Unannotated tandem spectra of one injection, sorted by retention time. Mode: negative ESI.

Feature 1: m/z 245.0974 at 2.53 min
(130.084,100%)
(91.053,100%)

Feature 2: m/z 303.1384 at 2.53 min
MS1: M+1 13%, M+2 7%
(130.086,100%)
(61.986,100%)
(59.011,100%)

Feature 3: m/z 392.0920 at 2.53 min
(204.067,50%)
(193.053,100%)
(192.049,50%)
(192.035,50%)
(165.056,50%)
(130.078,50%)
(74.005,100%)

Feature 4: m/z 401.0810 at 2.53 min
(287.147,25%)
(287.130,25%)
(193.053,25%)
(192.053,25%)
(192.041,25%)
(169.097,100%)
(158.058,25%)
(59.012,25%)

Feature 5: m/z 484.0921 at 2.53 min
(265.251,50%)
(192.049,100%)
(128.007,100%)
(42.000,50%)

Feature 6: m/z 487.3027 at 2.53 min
(192.041,100%)
(174.060,50%)
(61.992,50%)

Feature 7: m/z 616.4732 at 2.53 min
(616.464,67%)
(332.122,33%)
(309.272,33%)
(283.262,100%)
(282.241,33%)
(281.244,100%)
(78.955,33%)

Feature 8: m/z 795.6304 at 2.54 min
(795.635,55%)
(745.565,97%)
(689.487,100%)
(282.246,22%)
(281.244,22%)
(255.237,33%)
(254.212,22%)
(253.221,55%)
(192.049,22%)
(61.987,33%)

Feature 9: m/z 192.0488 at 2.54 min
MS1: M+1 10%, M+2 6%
(134.022,2%)
(117.036,6%)
(114.002,2%)
(99.985,2%)
(91.056,4%)
(75.909,2%)
(74.005,100%)
(71.993,23%)
(41.999,2%)

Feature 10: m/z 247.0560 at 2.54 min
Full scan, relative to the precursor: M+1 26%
(165.048,67%)
(147.043,100%)
(119.045,33%)
(117.031,33%)
(103.059,100%)
(74.007,100%)
(72.990,33%)
(59.016,67%)

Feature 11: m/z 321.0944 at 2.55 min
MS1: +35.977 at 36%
(249.059,50%)
(187.089,50%)
(171.052,50%)
(148.045,100%)
(146.074,50%)
(74.007,50%)
(46.998,100%)

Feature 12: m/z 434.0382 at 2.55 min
(196.048,50%)
(192.057,100%)
(192.045,100%)
(174.057,50%)
(74.007,100%)
(61.986,50%)

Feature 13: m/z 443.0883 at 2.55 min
(192.047,100%)
(171.063,25%)
(87.011,25%)
(74.004,25%)

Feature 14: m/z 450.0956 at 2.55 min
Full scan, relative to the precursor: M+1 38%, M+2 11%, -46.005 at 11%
(287.144,100%)
(192.049,67%)
(171.054,33%)
(169.097,33%)
(135.043,33%)
(130.086,33%)
(117.953,33%)
(61.994,33%)
(61.988,67%)
(61.982,33%)

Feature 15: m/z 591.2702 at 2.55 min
(291.096,100%)
(287.149,100%)
(192.039,100%)
(61.985,100%)

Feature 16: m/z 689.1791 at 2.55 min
(548.130,24%)
(289.098,24%)
(281.253,24%)
(256.235,16%)
(255.226,24%)
(254.217,32%)
(253.218,100%)
(192.047,50%)
(78.955,16%)
(74.007,8%)

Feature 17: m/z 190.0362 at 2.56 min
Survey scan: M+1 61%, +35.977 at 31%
(147.026,100%)
(144.009,100%)
(119.040,100%)
(116.032,100%)
(92.026,100%)
(61.992,100%)
(42.003,100%)

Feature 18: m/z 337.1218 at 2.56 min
(255.230,33%)
(164.071,67%)
(147.052,33%)
(46.995,100%)

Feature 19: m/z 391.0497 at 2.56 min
(255.233,15%)
(250.007,7%)
(192.045,100%)
(171.061,7%)
(171.050,7%)
(96.959,7%)
(74.007,37%)
(71.992,7%)
(61.988,7%)
(59.014,15%)

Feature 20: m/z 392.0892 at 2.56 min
(229.139,33%)
(204.069,67%)
(193.053,33%)
(193.045,67%)
(192.034,67%)
(164.071,33%)
(74.004,100%)

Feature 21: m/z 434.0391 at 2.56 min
(418.304,8%)
(406.134,8%)
(289.105,8%)
(277.025,16%)
(261.116,8%)
(192.047,100%)
(117.910,8%)
(74.004,8%)
(61.988,24%)

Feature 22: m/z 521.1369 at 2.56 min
(485.245,20%)
(436.273,20%)
(290.102,20%)
(192.049,100%)
(174.055,20%)
(165.052,20%)
(61.986,40%)

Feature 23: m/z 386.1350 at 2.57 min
(223.184,67%)
(61.994,100%)
(61.985,33%)

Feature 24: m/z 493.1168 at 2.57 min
(153.001,100%)
(72.996,100%)
(61.990,100%)

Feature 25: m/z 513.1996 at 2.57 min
(469.252,100%)
(453.061,50%)
(389.160,50%)
(345.143,50%)
(345.130,50%)
(301.116,50%)
(192.051,100%)
(155.043,100%)
(61.984,50%)

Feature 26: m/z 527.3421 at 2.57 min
(309.272,33%)
(303.233,67%)
(303.226,100%)
(281.265,33%)
(281.251,33%)

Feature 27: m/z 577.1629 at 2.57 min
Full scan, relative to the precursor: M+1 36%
(504.300,2%)
(333.091,7%)
(303.221,2%)
(289.110,2%)
(289.098,9%)
(193.047,2%)
(192.049,100%)
(171.061,4%)
(74.003,4%)
(61.985,2%)

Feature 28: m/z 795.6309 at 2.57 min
(795.627,100%)
(745.562,99%)
(744.549,32%)
(744.522,21%)
(721.507,21%)
(714.515,42%)
(289.095,21%)
(192.049,80%)
(92.925,21%)
(61.989,21%)

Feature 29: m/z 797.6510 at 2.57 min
(797.654,100%)
(795.627,21%)
(745.585,28%)
(745.558,76%)
(744.557,14%)
(716.545,21%)
(716.522,28%)
(715.503,21%)
(281.246,21%)
(168.049,14%)

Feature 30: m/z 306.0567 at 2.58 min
(110.027,3%)
(61.988,100%)

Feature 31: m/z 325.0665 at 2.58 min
(225.103,30%)
(200.052,30%)
(152.036,45%)
(140.035,30%)
(111.018,60%)
(110.024,75%)
(80.915,30%)
(61.991,100%)
(46.998,15%)
(41.999,45%)

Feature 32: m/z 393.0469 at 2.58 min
(252.008,40%)
(194.040,20%)
(192.051,100%)
(171.057,40%)
(158.057,20%)
(153.031,20%)
(75.997,20%)
(74.007,100%)

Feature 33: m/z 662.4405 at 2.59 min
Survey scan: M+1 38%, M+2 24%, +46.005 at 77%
(283.262,75%)
(255.233,75%)
(227.199,25%)
(199.129,50%)
(192.035,25%)
(172.110,25%)
(171.109,100%)

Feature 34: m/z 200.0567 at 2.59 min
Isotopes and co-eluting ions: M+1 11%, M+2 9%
(97.928,33%)
(61.993,100%)

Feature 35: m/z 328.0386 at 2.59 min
(166.061,33%)
(126.983,67%)
(126.976,67%)
(111.021,100%)
(61.984,67%)
(59.014,33%)
(41.998,33%)

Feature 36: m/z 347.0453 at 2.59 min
(215.001,100%)
(175.015,33%)
(141.020,33%)
(133.003,33%)
(111.057,67%)
(110.027,100%)
(61.990,33%)
(61.983,33%)

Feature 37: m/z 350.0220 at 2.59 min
(265.137,50%)
(61.990,100%)

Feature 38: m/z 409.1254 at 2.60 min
(265.141,3%)
(241.063,3%)
(165.057,100%)
(152.991,3%)
(147.043,13%)
(110.030,3%)
(103.052,3%)
(96.947,3%)

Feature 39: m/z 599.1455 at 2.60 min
(458.091,20%)
(409.397,20%)
(398.090,20%)
(257.025,20%)
(243.062,20%)
(192.049,60%)
(165.057,100%)
(147.048,60%)

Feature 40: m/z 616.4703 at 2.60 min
(616.465,100%)
(398.073,75%)
(282.251,25%)
(281.249,25%)
(243.064,25%)
(78.960,25%)

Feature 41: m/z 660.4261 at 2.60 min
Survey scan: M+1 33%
(660.423,100%)
(648.443,16%)
(648.382,11%)
(281.241,69%)
(255.233,11%)
(253.212,11%)
(199.127,11%)
(197.118,5%)
(185.124,5%)
(171.103,79%)

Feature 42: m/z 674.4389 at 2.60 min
(674.439,99%)
(660.517,50%)
(660.420,100%)
(660.402,100%)
(281.241,75%)
(255.242,25%)
(253.225,25%)
(227.197,75%)
(185.118,75%)
(171.105,50%)

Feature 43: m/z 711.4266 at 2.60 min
(674.512,80%)
(674.483,40%)
(674.450,100%)
(660.452,40%)
(660.409,40%)
(289.093,20%)
(185.128,20%)
(185.111,20%)
(61.996,40%)
(61.990,80%)

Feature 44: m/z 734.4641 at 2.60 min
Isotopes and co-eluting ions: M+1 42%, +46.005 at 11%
(711.416,9%)
(674.439,14%)
(661.424,9%)
(660.510,9%)
(660.430,100%)
(506.325,9%)
(281.246,19%)
(185.115,5%)
(171.098,19%)
(59.010,5%)

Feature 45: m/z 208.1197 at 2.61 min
(79.957,100%)
(61.986,100%)

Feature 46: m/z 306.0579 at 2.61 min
(61.989,100%)

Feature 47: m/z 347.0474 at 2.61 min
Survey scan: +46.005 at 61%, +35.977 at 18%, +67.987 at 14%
(217.023,20%)
(214.997,20%)
(174.011,20%)
(74.021,20%)
(61.990,100%)

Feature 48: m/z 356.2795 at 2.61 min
(165.054,33%)
(134.045,67%)
(129.051,33%)
(116.036,67%)
(110.019,67%)
(74.022,100%)
(61.985,33%)
(59.012,67%)

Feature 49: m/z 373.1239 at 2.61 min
(129.057,100%)
(59.013,100%)

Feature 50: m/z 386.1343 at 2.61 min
(267.166,25%)
(227.070,25%)
(223.180,100%)
(129.053,50%)
(116.928,25%)
(61.989,50%)

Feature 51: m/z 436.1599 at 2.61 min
(400.184,67%)
(198.092,67%)
(196.032,33%)
(186.093,100%)
(167.104,33%)
(140.012,67%)
(78.958,33%)
(61.990,67%)

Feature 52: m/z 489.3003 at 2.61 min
(489.296,100%)
(400.190,100%)

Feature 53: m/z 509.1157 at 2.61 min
(377.043,50%)
(308.048,100%)
(284.263,50%)
(281.249,50%)
(243.073,50%)
(243.057,50%)
(200.056,100%)
(164.062,50%)

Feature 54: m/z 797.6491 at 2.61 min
(745.574,100%)
(723.520,50%)
(716.538,50%)
(281.251,100%)

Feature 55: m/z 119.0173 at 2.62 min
(59.015,100%)
(46.995,7%)

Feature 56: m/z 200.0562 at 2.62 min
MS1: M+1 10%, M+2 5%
(117.924,33%)
(110.021,33%)
(74.020,33%)
(59.014,100%)

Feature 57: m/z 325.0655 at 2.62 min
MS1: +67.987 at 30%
(281.091,21%)
(200.052,21%)
(152.040,21%)
(140.036,31%)
(124.000,21%)
(111.021,51%)
(110.024,100%)
(80.918,41%)
(66.041,21%)
(42.002,41%)

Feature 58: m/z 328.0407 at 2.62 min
(236.063,33%)
(201.943,33%)
(200.044,33%)
(153.020,33%)
(126.973,67%)
(111.020,100%)
(110.027,100%)
(82.031,33%)
(61.983,33%)
(42.003,33%)

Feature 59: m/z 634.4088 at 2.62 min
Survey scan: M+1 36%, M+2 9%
(634.400,55%)
(480.308,11%)
(283.246,4%)
(255.235,33%)
(199.129,7%)
(185.115,7%)
(171.100,100%)
(168.046,4%)
(152.035,4%)
(111.015,4%)

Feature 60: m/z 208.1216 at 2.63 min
(122.977,100%)
(94.983,50%)
(59.011,50%)

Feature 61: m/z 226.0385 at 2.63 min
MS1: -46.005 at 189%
(158.066,14%)
(130.065,14%)
(117.034,28%)
(87.011,14%)
(61.989,100%)
(60.015,14%)
(59.010,14%)
(42.001,28%)

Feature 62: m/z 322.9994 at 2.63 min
(224.069,19%)
(200.058,37%)
(190.960,37%)
(153.027,19%)
(152.042,19%)
(111.025,19%)
(111.017,56%)
(110.030,56%)
(78.919,100%)
(61.989,37%)

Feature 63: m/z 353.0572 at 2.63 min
(200.056,50%)
(147.047,50%)
(110.024,50%)
(78.917,100%)
(61.990,50%)
(42.002,50%)

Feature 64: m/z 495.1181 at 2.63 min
(383.083,100%)
(281.253,67%)
(271.064,100%)
(200.050,33%)
(111.024,67%)

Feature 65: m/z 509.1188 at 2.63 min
(308.041,50%)
(284.254,50%)
(281.234,50%)
(243.068,100%)
(243.051,50%)
(200.050,50%)
(152.998,50%)

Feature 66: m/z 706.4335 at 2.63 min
(688.565,8%)
(688.539,10%)
(688.484,5%)
(687.544,100%)
(646.408,5%)
(632.391,16%)
(243.202,5%)
(199.131,3%)
(171.102,5%)
(168.039,3%)

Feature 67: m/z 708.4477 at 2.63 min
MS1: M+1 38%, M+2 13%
(687.540,30%)
(648.432,14%)
(635.413,8%)
(635.377,8%)
(634.404,100%)
(632.406,17%)
(632.381,8%)
(255.233,11%)
(185.115,8%)
(171.103,26%)

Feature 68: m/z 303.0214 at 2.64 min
(200.056,12%)
(152.036,16%)
(140.039,8%)
(130.087,12%)
(111.018,100%)
(110.024,57%)
(61.990,4%)
(59.011,4%)
(46.996,4%)
(41.999,25%)

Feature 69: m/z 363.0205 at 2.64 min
(243.062,33%)
(190.949,33%)
(152.033,33%)
(147.053,33%)
(110.031,33%)
(87.008,33%)
(61.992,100%)
(59.013,67%)

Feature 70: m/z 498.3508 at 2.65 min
(454.309,100%)
(410.321,100%)
(226.218,100%)

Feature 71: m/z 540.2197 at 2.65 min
(466.341,33%)
(466.323,33%)
(345.138,100%)
(255.235,33%)
(196.040,33%)
(61.992,100%)
(61.982,33%)

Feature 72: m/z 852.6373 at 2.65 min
(779.609,25%)
(778.570,100%)
(770.549,25%)
(634.414,25%)
(620.413,25%)
(620.385,25%)
(255.224,25%)
(157.085,25%)

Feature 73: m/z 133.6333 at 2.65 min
(107.035,100%)
(92.025,47%)
(80.024,4%)
(79.018,4%)
(68.023,7%)
(66.010,7%)
(65.015,20%)
(64.009,4%)

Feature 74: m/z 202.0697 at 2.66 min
(147.031,100%)
(116.928,100%)
(99.929,50%)

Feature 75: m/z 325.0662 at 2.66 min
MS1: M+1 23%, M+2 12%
(152.035,60%)
(119.946,20%)
(111.018,100%)
(110.024,80%)
(92.926,20%)
(82.027,20%)
(80.914,80%)
(61.986,20%)
(59.014,40%)
(41.998,40%)

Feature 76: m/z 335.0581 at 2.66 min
(235.060,33%)
(225.103,33%)
(191.063,100%)
(111.017,33%)
(110.019,33%)
(61.988,33%)

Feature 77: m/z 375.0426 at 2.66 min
(171.008,50%)
(59.018,50%)
(59.013,100%)

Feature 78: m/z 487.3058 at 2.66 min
(444.136,100%)
(244.057,100%)
(243.064,100%)
(130.081,100%)

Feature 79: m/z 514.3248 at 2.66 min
(345.141,11%)
(301.118,34%)
(155.050,23%)
(116.928,11%)
(61.991,100%)

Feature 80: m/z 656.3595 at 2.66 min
(606.371,100%)
(582.325,100%)
(582.291,100%)
(329.230,100%)
(301.111,100%)
(191.170,100%)

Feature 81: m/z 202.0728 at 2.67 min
(164.835,50%)
(116.932,100%)
(61.989,50%)

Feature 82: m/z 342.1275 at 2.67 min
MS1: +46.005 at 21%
(206.101,25%)
(206.089,75%)
(191.065,100%)
(191.053,50%)
(130.087,25%)
(61.988,25%)

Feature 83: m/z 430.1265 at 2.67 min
(311.158,100%)
(311.143,50%)
(206.091,50%)
(191.065,100%)
(119.948,50%)
(61.993,50%)
(61.986,100%)
(59.013,100%)

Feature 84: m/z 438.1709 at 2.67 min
(372.180,100%)
(354.160,100%)
(352.151,100%)
(243.057,100%)
(204.073,100%)
(187.087,100%)
(186.087,100%)
(170.048,100%)
(134.043,100%)
(113.032,100%)

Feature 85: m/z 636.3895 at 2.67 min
(562.381,25%)
(562.358,100%)
(333.270,25%)
(309.290,25%)
(309.277,50%)
(255.228,25%)
(173.107,25%)
(171.100,25%)
(61.990,25%)
(44.999,25%)

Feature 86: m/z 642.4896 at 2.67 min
(636.412,50%)
(582.335,50%)
(569.229,50%)
(562.328,50%)
(309.285,100%)
(309.270,50%)
(270.058,50%)
(143.068,50%)
(78.958,50%)

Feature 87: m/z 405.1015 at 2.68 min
(311.156,100%)
(272.959,100%)
(116.926,100%)
(61.990,100%)
(59.014,100%)

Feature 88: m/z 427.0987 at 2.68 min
(94.927,100%)
(92.926,100%)

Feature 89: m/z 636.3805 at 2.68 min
(636.387,33%)
(600.355,33%)
(562.374,33%)
(562.348,33%)
(562.334,100%)
(268.801,33%)

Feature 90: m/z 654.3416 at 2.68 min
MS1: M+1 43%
(580.350,32%)
(580.295,100%)
(336.088,16%)
(327.244,80%)
(309.270,16%)
(283.238,16%)
(270.070,32%)
(168.046,16%)

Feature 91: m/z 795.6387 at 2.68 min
(745.558,94%)
(745.496,18%)
(744.553,18%)
(743.549,12%)
(722.545,12%)
(686.523,12%)
(685.533,100%)
(281.237,12%)
(94.923,6%)
(92.926,51%)

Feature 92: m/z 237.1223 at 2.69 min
(195.111,33%)
(104.060,67%)
(103.059,33%)
(89.042,33%)
(88.041,100%)
(75.007,67%)
(66.035,67%)
(59.014,33%)
(44.013,33%)

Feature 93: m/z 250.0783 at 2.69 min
(234.113,50%)
(191.059,100%)

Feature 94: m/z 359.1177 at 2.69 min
(323.086,50%)
(321.076,50%)
(267.168,50%)
(223.180,50%)
(148.043,100%)
(88.036,50%)
(59.013,100%)
(46.995,50%)

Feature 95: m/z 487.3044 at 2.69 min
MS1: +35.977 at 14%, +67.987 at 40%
(487.311,100%)
(451.343,50%)
(451.230,50%)
(450.201,50%)
(260.075,50%)

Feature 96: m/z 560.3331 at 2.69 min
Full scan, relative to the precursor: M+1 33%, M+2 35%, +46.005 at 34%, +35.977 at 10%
(392.143,25%)
(391.128,50%)
(335.295,100%)
(307.259,25%)
(283.257,50%)
(276.060,25%)
(242.044,50%)
(140.014,25%)

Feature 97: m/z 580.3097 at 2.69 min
(580.316,50%)
(560.337,50%)
(506.341,75%)
(355.267,50%)
(335.282,50%)
(327.249,50%)
(327.226,100%)
(283.236,50%)
(281.253,50%)
(270.074,50%)

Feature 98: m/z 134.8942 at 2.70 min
(134.896,22%)
(108.039,4%)
(107.051,2%)
(99.928,100%)
(97.933,4%)
(93.033,2%)
(65.015,2%)

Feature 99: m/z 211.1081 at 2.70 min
(136.892,29%)
(130.079,29%)
(121.042,14%)
(99.925,29%)
(94.973,14%)
(94.923,29%)
(92.929,100%)

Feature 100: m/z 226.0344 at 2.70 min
(190.035,50%)
(148.014,50%)
(147.033,50%)
(134.032,25%)
(119.031,25%)
(117.037,50%)
(92.929,50%)
(61.989,25%)
(59.018,25%)
(42.000,100%)

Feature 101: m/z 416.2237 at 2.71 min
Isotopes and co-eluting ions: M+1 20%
(226.089,40%)
(189.072,40%)
(178.088,40%)
(141.065,20%)
(140.069,20%)
(130.087,100%)
(111.017,20%)
(99.056,20%)
(92.925,20%)
(58.034,20%)

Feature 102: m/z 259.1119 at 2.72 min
(205.827,25%)
(181.140,25%)
(181.129,25%)
(169.130,25%)
(134.053,25%)
(134.042,25%)
(124.111,25%)
(107.038,75%)
(92.025,25%)
(74.023,100%)

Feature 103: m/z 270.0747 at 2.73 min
(141.040,33%)
(134.043,67%)
(96.910,33%)
(94.929,100%)
(92.928,67%)

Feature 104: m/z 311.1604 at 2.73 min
(250.067,50%)
(240.072,50%)
(209.124,50%)
(195.152,100%)
(151.109,50%)
(136.109,50%)
(134.047,50%)
(59.011,50%)
(42.999,50%)
(41.997,50%)

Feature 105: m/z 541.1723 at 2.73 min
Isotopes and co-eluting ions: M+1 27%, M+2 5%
(541.169,51%)
(406.120,60%)
(271.063,45%)
(235.142,8%)
(198.147,3%)
(178.125,7%)
(166.122,3%)
(135.049,7%)
(134.048,100%)
(111.058,3%)

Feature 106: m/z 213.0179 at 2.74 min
(94.933,67%)
(94.923,67%)
(87.011,100%)
(71.013,33%)
(59.017,67%)

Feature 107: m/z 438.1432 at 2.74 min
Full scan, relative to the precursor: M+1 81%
(372.183,50%)
(304.093,50%)
(292.090,75%)
(255.125,75%)
(255.107,50%)
(213.056,50%)
(169.093,25%)
(149.035,25%)
(137.067,25%)
(134.048,100%)

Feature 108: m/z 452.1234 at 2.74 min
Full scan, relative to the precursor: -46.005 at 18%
(452.129,49%)
(350.095,37%)
(317.063,100%)
(229.046,25%)
(227.201,49%)
(199.056,25%)
(199.042,49%)
(134.048,80%)
(130.087,25%)
(75.012,37%)

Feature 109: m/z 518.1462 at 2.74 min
(452.108,16%)
(416.220,16%)
(410.327,16%)
(406.120,51%)
(383.092,16%)
(317.068,16%)
(271.063,41%)
(229.052,16%)
(134.047,100%)
(111.018,32%)

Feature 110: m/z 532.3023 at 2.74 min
(307.257,23%)
(303.233,100%)
(279.233,17%)
(255.233,23%)
(242.053,6%)
(242.040,6%)
(242.029,6%)
(150.880,6%)
(140.007,6%)
(44.997,6%)

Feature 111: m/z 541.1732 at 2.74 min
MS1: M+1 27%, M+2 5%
(541.166,59%)
(406.117,73%)
(307.274,4%)
(271.063,49%)
(270.067,3%)
(135.052,3%)
(134.047,100%)

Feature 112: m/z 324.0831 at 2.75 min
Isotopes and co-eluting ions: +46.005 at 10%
(266.145,33%)
(254.150,33%)
(236.074,33%)
(228.026,33%)
(223.065,33%)
(210.170,33%)
(164.071,33%)
(150.880,33%)
(92.928,67%)
(88.043,100%)

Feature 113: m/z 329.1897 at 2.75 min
(154.954,4%)
(154.938,8%)
(93.032,4%)
(74.024,8%)
(72.988,4%)
(61.986,100%)
(57.977,4%)
(45.994,4%)
(43.004,8%)
(41.999,4%)

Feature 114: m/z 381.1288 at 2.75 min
(311.158,76%)
(267.172,41%)
(259.077,54%)
(235.146,100%)
(173.046,27%)
(166.122,27%)
(125.066,27%)
(121.048,27%)
(111.057,27%)
(74.023,27%)

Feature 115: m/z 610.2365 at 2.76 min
(610.232,87%)
(552.260,64%)
(431.115,19%)
(385.185,19%)
(328.244,19%)
(327.226,100%)
(327.208,28%)
(284.252,19%)
(283.241,19%)
(242.031,19%)

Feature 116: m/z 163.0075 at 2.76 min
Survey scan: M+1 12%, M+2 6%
(163.004,100%)
(125.902,33%)
(118.974,33%)
(102.982,33%)
(76.968,67%)
(60.973,33%)

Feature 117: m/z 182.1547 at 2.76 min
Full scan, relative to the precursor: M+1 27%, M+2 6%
(80.966,100%)
(60.018,50%)
(59.013,100%)
(41.998,100%)

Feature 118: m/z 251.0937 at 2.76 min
(251.097,17%)
(233.080,6%)
(147.047,87%)
(131.049,10%)
(129.035,100%)
(101.026,6%)
(89.026,6%)
(88.037,6%)
(59.014,4%)
(42.999,22%)

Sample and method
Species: Homo sapiens
Acquired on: ABI Sciex 6600 TripleTOF
Study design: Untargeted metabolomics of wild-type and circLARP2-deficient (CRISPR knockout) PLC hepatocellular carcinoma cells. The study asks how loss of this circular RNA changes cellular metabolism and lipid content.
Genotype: wild type
Material: Cultured cells
Strain: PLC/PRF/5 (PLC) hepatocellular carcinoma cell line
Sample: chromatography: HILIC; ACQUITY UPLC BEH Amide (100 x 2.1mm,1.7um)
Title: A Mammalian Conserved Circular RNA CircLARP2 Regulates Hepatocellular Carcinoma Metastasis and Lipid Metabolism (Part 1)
